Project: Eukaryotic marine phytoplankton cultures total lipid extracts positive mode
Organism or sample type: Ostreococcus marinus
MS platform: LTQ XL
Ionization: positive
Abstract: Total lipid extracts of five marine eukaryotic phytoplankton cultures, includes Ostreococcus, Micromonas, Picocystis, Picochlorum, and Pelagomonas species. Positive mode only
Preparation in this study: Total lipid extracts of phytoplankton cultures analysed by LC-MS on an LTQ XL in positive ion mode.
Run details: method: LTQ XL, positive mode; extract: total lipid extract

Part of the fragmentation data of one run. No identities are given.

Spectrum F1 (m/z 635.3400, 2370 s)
(303.196 6)
(341.228 10)
(359.208 100)
(361.287 11)

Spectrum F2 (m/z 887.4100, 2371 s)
(359.222 39)
(360.228 6)
(361.316 5)
(687.395 100)
(688.427 34)
(825.351 11)
(826.241 6)

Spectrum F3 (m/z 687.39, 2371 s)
(303.336 8)
(341.202 8)
(359.222 100)
(360.250 12)
(361.353 22)

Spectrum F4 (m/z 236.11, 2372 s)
(85.047 5)
(86.907 5)
(100.085 37)
(129.016 5)
(144.024 100)
(145.023 4)
(158.868 11)
(176.981 6)

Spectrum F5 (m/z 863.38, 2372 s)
(341.165 5)
(359.211 60)
(360.268 8)
(361.316 8)
(377.299 7)
(379.335 6)
(661.410 100)
(662.441 45)
(663.520 89)
(799.311 22)
(800.374 9)
(801.327 12)
(843.341 7)
(844.404 5)
(845.311 7)

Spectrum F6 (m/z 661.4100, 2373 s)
(261.030 4)
(303.253 6)
(341.328 11)
(359.207 100)
(360.236 19)
(361.263 16)
(379.381 4)

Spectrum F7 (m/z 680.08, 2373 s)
(298.288 6)
(479.413 5)
(541.570 6)
(542.732 11)
(544.793 8)
(552.358 5)
(563.965 5)
(565.441 6)
(567.273 8)
(577.429 5)
(593.512 6)
(611.769 5)
(617.050 6)
(619.092 11)
(620.090 6)
(622.325 6)
(623.287 24)
(624.161 10)
(635.106 8)
(643.573 8)
(644.453 9)
(646.504 6)
(657.346 9)
(660.540 30)
(661.386 52)
(662.303 51)
(663.309 100)
(678.576 23)

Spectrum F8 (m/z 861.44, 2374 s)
(359.164 36)
(360.254 6)
(377.321 5)
(661.373 100)
(662.426 25)
(798.604 5)
(799.367 13)
(841.403 8)
(842.457 10)
(843.526 6)

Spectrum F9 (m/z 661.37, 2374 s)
(243.116 4)
(303.264 5)
(341.242 8)
(359.212 100)
(360.327 11)
(361.237 13)
(377.271 6)

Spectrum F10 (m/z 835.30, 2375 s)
(359.199 35)
(633.439 7)
(635.365 100)
(772.479 6)
(773.328 15)
(815.346 10)
(816.377 9)
(817.356 17)

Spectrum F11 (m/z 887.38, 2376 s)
(359.233 36)
(360.254 7)
(361.294 4)
(687.377 100)
(688.502 34)
(825.287 15)

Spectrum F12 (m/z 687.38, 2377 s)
(303.232 12)
(305.309 4)
(341.287 9)
(359.227 100)
(360.319 13)
(361.273 17)

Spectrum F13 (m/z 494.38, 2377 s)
(144.051 8)
(236.102 100)
(237.119 10)
(439.217 9)
(476.274 70)
(477.423 23)

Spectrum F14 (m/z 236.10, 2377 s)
(85.025 10)
(100.109 46)
(102.881 12)
(129.003 5)
(141.118 6)
(144.113 100)
(145.061 11)
(158.942 20)
(176.910 7)

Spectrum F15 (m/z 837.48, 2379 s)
(303.298 4)
(359.241 52)
(360.273 14)
(361.271 5)
(635.412 100)
(636.420 57)
(637.450 58)
(649.511 4)
(773.275 21)
(774.340 12)
(775.288 9)
(817.302 6)
(818.447 13)
(819.377 7)

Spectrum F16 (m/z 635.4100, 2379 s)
(175.103 4)
(261.146 5)
(303.145 7)
(319.263 4)
(331.311 4)
(341.231 14)
(342.249 5)
(359.231 100)
(360.241 56)
(361.286 17)
(362.272 11)

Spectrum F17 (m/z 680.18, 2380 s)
(542.468 6)
(610.860 5)
(620.471 6)
(621.349 5)
(623.136 17)
(624.345 4)
(630.440 4)
(646.699 4)
(660.344 8)
(661.324 39)
(662.441 30)
(663.432 100)
(678.443 7)

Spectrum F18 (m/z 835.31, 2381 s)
(359.224 35)
(633.356 5)
(635.379 100)
(649.405 4)
(772.598 6)
(773.353 12)
(815.375 7)
(816.416 7)
(817.341 14)

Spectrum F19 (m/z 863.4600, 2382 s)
(341.247 6)
(359.231 56)
(360.213 11)
(361.268 8)
(377.346 7)
(379.276 7)
(661.407 100)
(662.412 46)
(663.449 88)
(664.429 9)
(799.300 19)
(800.358 9)
(801.314 12)
(844.209 7)
(845.281 6)

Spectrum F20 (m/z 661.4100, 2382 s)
(261.282 6)
(303.287 4)
(341.305 11)
(359.221 100)
(360.204 19)
(361.282 12)
(377.373 4)

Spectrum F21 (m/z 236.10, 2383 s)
(68.887 7)
(74.912 6)
(84.947 12)
(86.940 15)
(100.017 54)
(102.895 8)
(115.070 5)
(128.972 11)
(140.992 20)
(144.076 100)
(145.048 6)
(158.936 11)
(177.175 11)

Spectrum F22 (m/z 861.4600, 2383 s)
(359.230 38)
(360.274 7)
(659.498 5)
(661.369 100)
(662.513 29)
(675.375 4)
(798.471 5)
(799.370 14)
(841.484 7)
(842.378 9)
(843.383 8)

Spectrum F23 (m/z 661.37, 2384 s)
(303.276 7)
(341.338 12)
(359.210 100)
(360.207 13)
(361.250 13)

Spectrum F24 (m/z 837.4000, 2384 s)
(359.229 43)
(360.205 9)
(361.246 4)
(635.464 100)
(636.425 39)
(637.401 38)
(649.433 5)
(773.252 20)
(774.317 8)
(775.384 6)
(817.393 5)
(818.406 7)

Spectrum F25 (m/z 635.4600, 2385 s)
(261.145 5)
(303.216 5)
(341.237 8)
(359.195 100)
(360.222 16)
(361.276 12)

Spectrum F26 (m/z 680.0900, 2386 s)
(255.169 5)
(319.375 6)
(413.303 10)
(441.423 6)
(533.221 6)
(542.610 7)
(543.779 7)
(552.817 5)
(562.807 6)
(567.356 8)
(610.837 6)
(620.467 17)
(621.568 8)
(623.129 27)
(624.318 11)
(632.514 11)
(633.752 7)
(635.151 13)
(642.594 5)
(643.689 5)
(648.590 6)
(650.390 5)
(660.478 17)
(661.363 57)
(662.376 31)
(663.420 100)
(669.770 10)
(678.453 39)

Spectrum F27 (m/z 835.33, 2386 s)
(359.231 35)
(633.351 4)
(635.416 100)
(636.454 4)
(772.645 6)
(773.321 11)
(815.350 5)
(816.380 6)
(817.388 11)

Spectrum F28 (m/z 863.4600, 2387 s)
(303.281 5)
(341.319 6)
(359.202 60)
(360.277 11)
(361.258 8)
(377.247 8)
(379.197 7)
(661.377 100)
(662.432 43)
(663.433 87)
(664.503 12)
(675.540 5)
(799.307 19)
(800.328 13)
(801.336 14)
(843.295 4)
(845.457 5)

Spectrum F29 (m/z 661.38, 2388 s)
(303.252 5)
(341.230 9)
(359.205 100)
(360.272 22)
(361.315 16)
(377.147 6)

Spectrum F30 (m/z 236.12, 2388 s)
(75.043 4)
(84.957 12)
(87.056 10)
(100.130 31)
(102.957 6)
(128.967 10)
(130.008 6)
(141.131 7)
(144.010 100)
(159.010 9)
(177.029 7)

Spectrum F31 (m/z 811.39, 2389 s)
(359.269 44)
(360.341 6)
(609.549 13)
(610.494 20)
(611.432 100)
(612.528 10)
(748.488 8)
(749.348 16)
(792.405 9)
(793.333 17)

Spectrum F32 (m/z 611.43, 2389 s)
(261.245 4)
(303.292 10)
(341.222 10)
(359.207 100)
(360.189 11)
(361.277 10)

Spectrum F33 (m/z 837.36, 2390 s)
(359.281 43)
(360.279 9)
(635.450 100)
(636.445 40)
(637.467 36)
(649.431 4)
(773.284 19)
(774.351 7)
(775.289 5)
(817.349 6)
(818.325 6)
(819.353 4)

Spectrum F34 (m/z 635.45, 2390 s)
(303.304 5)
(341.309 8)
(359.248 100)
(360.228 17)
(361.266 13)

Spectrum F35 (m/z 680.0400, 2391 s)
(401.174 11)
(413.322 9)
(459.982 8)
(529.175 15)
(538.779 13)
(542.808 29)
(551.425 10)
(552.915 11)
(562.588 10)
(568.265 8)
(591.544 11)
(592.482 9)
(594.683 13)
(606.211 11)
(610.758 8)
(620.735 11)
(623.408 56)
(624.486 30)
(630.389 14)
(632.596 13)
(643.750 9)
(646.948 9)
(648.766 9)
(660.409 31)
(661.421 99)
(662.335 76)
(663.321 100)
(678.455 53)

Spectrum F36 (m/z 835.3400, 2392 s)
(359.212 37)
(633.432 5)
(635.367 100)
(636.393 9)
(772.570 4)
(773.326 11)
(815.319 4)
(816.295 5)
(817.313 11)

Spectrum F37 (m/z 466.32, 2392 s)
(144.029 9)
(162.113 5)
(236.067 100)
(237.048 9)
(305.202 5)
(354.230 7)
(448.210 81)
(449.253 26)

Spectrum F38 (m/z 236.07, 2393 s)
(85.057 7)
(87.045 6)
(100.104 21)
(128.943 12)
(144.063 100)
(145.022 6)
(159.022 9)

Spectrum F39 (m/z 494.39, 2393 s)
(144.111 7)
(236.056 100)
(237.157 11)
(438.680 4)
(439.304 9)
(476.308 71)
(477.395 21)

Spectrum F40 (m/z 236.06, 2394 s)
(74.993 4)
(84.963 10)
(100.058 31)
(103.008 4)
(129.085 4)
(141.005 7)
(144.109 100)
(145.035 6)
(158.883 15)

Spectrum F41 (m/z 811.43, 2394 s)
(359.219 38)
(360.274 8)
(609.430 5)
(610.422 22)
(611.396 100)
(612.477 16)
(748.462 8)
(749.308 16)
(792.483 8)
(793.361 12)

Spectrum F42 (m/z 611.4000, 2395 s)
(261.210 4)
(303.196 12)
(341.207 10)
(359.218 100)
(360.211 12)
(361.298 13)

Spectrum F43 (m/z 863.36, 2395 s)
(341.246 5)
(359.247 58)
(360.304 8)
(361.326 6)
(377.238 9)
(379.287 5)
(661.442 100)
(662.555 43)
(663.442 67)
(675.436 4)
(799.300 20)
(800.337 8)
(801.334 14)
(843.344 4)
(845.345 10)

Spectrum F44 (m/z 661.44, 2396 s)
(243.235 4)
(303.273 8)
(341.192 10)
(359.240 100)
(360.258 16)
(361.345 14)
(379.230 4)

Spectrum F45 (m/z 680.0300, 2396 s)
(319.272 16)
(413.288 19)
(528.635 12)
(542.555 19)
(544.679 24)
(562.575 11)
(565.547 11)
(567.278 22)
(580.430 17)
(584.461 15)
(597.463 15)
(612.759 11)
(620.543 15)
(623.322 68)
(624.295 30)
(635.489 24)
(643.557 19)
(644.493 20)
(647.348 10)
(648.932 17)
(652.828 13)
(660.728 47)
(661.393 94)
(662.301 100)
(663.344 96)
(669.742 21)
(670.941 17)
(678.506 87)

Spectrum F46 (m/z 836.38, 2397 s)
(359.300 42)
(360.287 10)
(635.366 100)
(636.371 39)
(637.524 10)
(649.483 4)
(773.302 16)
(774.361 5)
(817.411 9)
(818.375 5)

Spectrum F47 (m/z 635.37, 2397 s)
(303.259 7)
(341.214 9)
(359.213 100)
(360.216 10)
(361.303 13)

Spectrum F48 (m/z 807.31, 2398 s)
(359.217 36)
(607.346 100)
(608.462 7)
(744.570 7)
(745.350 15)
(788.546 4)
(789.404 10)

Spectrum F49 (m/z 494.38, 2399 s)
(144.029 8)
(236.091 100)
(237.077 15)
(290.261 5)
(439.281 13)
(476.316 82)
(477.353 22)

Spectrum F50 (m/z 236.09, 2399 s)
(75.051 4)
(87.004 19)
(100.014 36)
(103.029 19)
(129.114 18)
(141.074 8)
(144.013 100)
(145.075 9)
(159.104 13)
(177.165 8)

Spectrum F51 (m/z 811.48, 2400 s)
(359.208 42)
(360.310 6)
(609.438 5)
(610.438 18)
(611.388 100)
(612.436 12)
(748.372 7)
(749.315 15)
(792.319 9)
(793.323 12)
